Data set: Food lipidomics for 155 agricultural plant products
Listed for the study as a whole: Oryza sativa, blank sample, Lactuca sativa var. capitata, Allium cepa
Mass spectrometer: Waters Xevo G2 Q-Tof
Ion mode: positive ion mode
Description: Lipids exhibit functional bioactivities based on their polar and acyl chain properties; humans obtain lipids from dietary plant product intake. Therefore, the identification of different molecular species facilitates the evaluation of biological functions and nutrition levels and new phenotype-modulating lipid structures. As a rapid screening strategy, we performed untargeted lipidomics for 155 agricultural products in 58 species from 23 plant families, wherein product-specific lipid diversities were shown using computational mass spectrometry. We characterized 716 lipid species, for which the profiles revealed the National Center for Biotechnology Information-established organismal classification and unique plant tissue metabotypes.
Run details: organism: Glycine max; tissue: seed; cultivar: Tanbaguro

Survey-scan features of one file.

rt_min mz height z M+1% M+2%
11.90 1057.9907 1.6e3 - - -
11.90 714.5184 8.7e2 - - -
11.90 171.1495 8.7e2 - - -
11.90 871.7545 6.5e2 - - -
11.91 1037.8928 7.9e2 - - -
11.92 193.1408 9.4e2 - - -
11.92 899.7953 1.3e3 - - -
11.92 190.9563 1.2e3 - - -
11.92 213.1105 8.7e2 - - -
11.92 169.0892 8.4e2 - - -
11.92 115.0773 5.5e2 - - -
11.93 309.2264 6.5e2 - - -
11.93 269.2487 5.4e2 - - -
11.93 873.7763 5.4e2 - - -
11.94 690.5084 9.5e2 - - -
11.94 393.2701 5.6e2 - - -
11.95 1021.9160 1.3e3 - - -
11.95 894.7473 9.6e2 - - -
11.95 371.3134 8.7e2 - - -
11.95 874.7702 8.4e2 - - -
11.95 873.7623 6.3e2 - - -
11.95 902.8156 1.6e3 1 58 -
11.96 129.0997 1.2e3 - - -
11.97 1058.9734 8.2e2 - - -
11.97 244.1869 5.9e2 - - -
11.97 1059.9907 5.6e2 - - -
11.98 873.7970 7.7e2 - - -
11.98 1198.1000 7.0e2 - - -
11.98 188.9616 1.4e3 - - -
11.98 399.3433 1.2e3 - - -
11.98 894.7327 6.5e2 - - -
11.98 293.1897 6.7e2 - - -
11.98 450.3453 6.0e2 - - -
11.99 227.1269 1.2e3 - - -
11.99 193.1449 1.1e3 - - -
11.99 309.2230 7.4e2 - - -
11.99 195.1297 6.4e2 - - -
11.99 420.3184 1.4e3 - - -
11.99 714.4983 1.0e3 1 24 -
12.00 171.1466 1.2e3 - - -
12.00 399.3510 1.1e3 - - -
12.00 393.2825 1.1e3 - - -
12.00 193.1418 8.6e2 - - -
12.00 205.0842 7.6e2 - - -
12.00 328.2676 6.2e2 - - -
12.00 895.7727 5.8e2 - - -
12.01 1198.1423 8.2e2 - - -
12.01 225.1466 7.2e2 - - -
12.01 876.7862 7.0e2 - - -
12.01 1018.9371 1.5e3 - - -
12.01 155.1104 7.7e2 - - -
12.01 903.8353 7.6e2 - - -
12.01 157.0846 7.3e2 - - -
12.01 207.1570 5.8e2 - - -
12.01 413.2650 6.3e2 - - -
12.03 916.7910 9.1e2 - - -
12.03 399.3405 9.1e2 - - -
12.03 902.8160 2.0e3 - - -
12.03 874.7862 1.7e3 - - -
12.03 873.7708 1.1e3 - - -
12.03 211.1340 8.2e2 - - -
12.03 309.2194 8.0e2 - - -
12.03 897.8077 7.9e2 - - -
12.04 101.0594 6.7e2 - - -
12.04 371.3173 8.8e2 - - -
12.04 183.1011 8.2e2 - - -
12.04 195.1247 7.7e2 - - -
12.05 872.7720 1.6e3 - - -
12.05 1057.9834 5.8e2 - - -
12.05 171.1374 1.3e3 - - -
12.05 399.3565 7.9e2 - - -
12.05 338.3406 5.9e2 - - -
12.05 715.5167 6.0e2 - - -
12.05 195.1210 5.6e2 - - -
12.06 195.1024 7.8e2 - - -
12.06 719.4717 5.7e2 - - -
12.07 444.4062 9.6e2 - - -
12.07 293.1966 6.3e2 - - -
12.08 155.1099 7.1e2 - - -
12.08 190.9535 1.3e3 - - -
12.08 449.3451 7.2e2 - - -
12.08 904.8165 6.1e2 - - -
12.08 102.0922 5.6e2 - - -
12.09 279.1597 1.8e3 1 26 -
12.09 338.3439 9.7e2 - - -
12.09 1043.9891 6.3e2 - - -
12.09 171.1011 7.7e2 - - -
12.09 217.1054 6.0e2 - - -
12.09 309.2269 5.8e2 - - -
12.09 449.3288 5.7e2 - - -
12.10 190.9583 1.4e3 - - -
12.10 211.1338 6.7e2 - - -
12.10 188.9578 1.4e3 - - -
12.10 1004.9381 7.0e2 - - -
12.10 215.1275 5.5e2 - - -
12.10 114.0902 5.5e2 - - -
12.11 876.8000 1.2e3 - - -
12.11 171.1493 1.1e3 - - -
12.11 371.3144 1.1e3 - - -
12.11 151.0946 9.4e2 - - -
12.11 1042.9669 7.4e2 - - -
12.11 199.1351 6.4e2 - - -
12.12 477.3726 7.8e2 - - -
12.12 229.1455 6.3e2 - - -
12.12 269.1393 5.5e2 - - -
12.12 213.1500 5.8e2 - - -
12.12 239.1303 5.7e2 - - -
12.12 902.8113 1.9e3 - - -
12.12 873.7765 1.5e3 - - -
12.12 1005.9575 1.0e3 - - -
12.12 870.7456 8.4e2 - - -
12.12 156.1100 6.8e2 - - -
12.12 937.7813 6.3e2 - - -
12.12 117.0939 5.7e2 - - -
12.13 1016.9496 6.2e2 - - -
12.13 399.3468 1.2e3 - - -
12.13 450.3575 7.1e2 - - -
12.13 413.2702 6.7e2 - - -
12.13 716.5160 6.5e2 - - -
12.13 155.1061 5.9e2 - - -
12.14 227.1286 1.2e3 - - -
12.14 848.7730 5.6e2 - - -
12.15 193.1413 1.1e3 - - -
12.15 255.1565 1.0e3 - - -
12.15 714.5059 1.5e3 1 32 -
12.15 420.3211 1.3e3 - - -
12.15 449.3333 7.5e2 - - -
12.15 205.0854 6.2e2 - - -
12.15 213.1125 6.0e2 - - -
12.15 436.3471 5.9e2 - - -
12.16 477.3662 5.8e2 - - -
12.16 188.9592 1.3e3 - - -
12.16 279.1599 1.9e3 - - -
12.16 690.5077 8.3e2 - - -
12.17 1004.9435 1.3e3 - - -
12.17 123.9300 7.2e2 - - -
12.17 157.0872 6.7e2 - - -
12.17 183.0931 5.5e2 - - -
12.17 1006.9735 7.3e2 - - -
12.17 327.0119 5.6e2 - - -
12.18 875.7817 1.6e3 - - -
12.18 903.8201 1.4e3 - - -
12.18 169.0865 1.1e3 - - -
12.18 139.0464 6.8e2 - - -
12.18 293.1887 6.3e2 - - -
12.18 870.7561 5.5e2 - - -
12.19 195.1252 8.0e2 - - -
12.19 185.1174 6.0e2 - - -
12.19 119.0895 5.5e2 - - -
12.19 1004.9631 1.3e3 - - -
12.19 211.0960 9.2e2 - - -
12.19 260.1475 8.0e2 - - -
12.20 399.3430 1.3e3 - - -
12.21 894.7515 1.6e3 1 65 -
12.21 876.7891 1.4e3 - - -
12.21 714.5012 8.3e2 - - -
12.21 117.0936 6.1e2 - - -
12.21 399.3479 1.0e3 - - -
12.21 171.1358 6.1e2 - - -
12.21 171.1467 8.5e2 - - -
12.21 288.1812 5.8e2 - - -
12.21 255.1598 5.7e2 - - -
12.22 897.7756 1.7e3 - - -
12.22 371.3150 7.9e2 - - -
12.22 207.1560 5.7e2 - - -
12.22 139.0450 9.0e2 - - -
12.22 413.2693 7.3e2 - - -
12.22 450.3459 7.1e2 - - -
12.22 1004.9838 7.0e2 - - -
12.23 211.1392 5.4e2 - - -
12.24 227.1268 1.1e3 - - -
12.24 171.1532 6.9e2 - - -
12.24 478.3571 6.1e2 - - -
12.24 400.3451 5.8e2 - - -
12.24 903.8228 1.1e3 1 48 -
12.24 183.1028 8.8e2 - - -
12.24 444.4004 7.1e2 - - -
12.25 205.0865 8.9e2 - - -
12.25 199.1731 8.2e2 - - -
12.25 155.1049 6.0e2 - - -
12.25 195.1002 5.7e2 - - -
12.25 899.7637 1.1e3 - - -
12.25 428.3797 1.0e3 - - -
12.25 252.1927 5.4e2 - - -
12.25 251.1855 1.7e3 - - -
12.26 427.3771 1.8e3 - - -
12.27 444.4043 8.9e2 - - -
12.27 719.4768 5.8e2 - - -
12.27 111.0938 7.4e2 - - -
12.27 714.5118 7.4e2 - - -
12.28 129.1027 1.8e3 - - -
12.28 188.9586 1.4e3 - - -
12.28 874.7828 1.8e3 1 44 -
12.28 413.2649 8.2e2 - - -
12.28 211.1307 6.1e2 - - -
12.28 205.0866 5.6e2 - - -
12.28 894.7396 1.5e3 - - -
12.28 399.3453 1.1e3 - - -
12.28 449.3397 7.6e2 - - -
12.28 279.1901 6.9e2 - - -
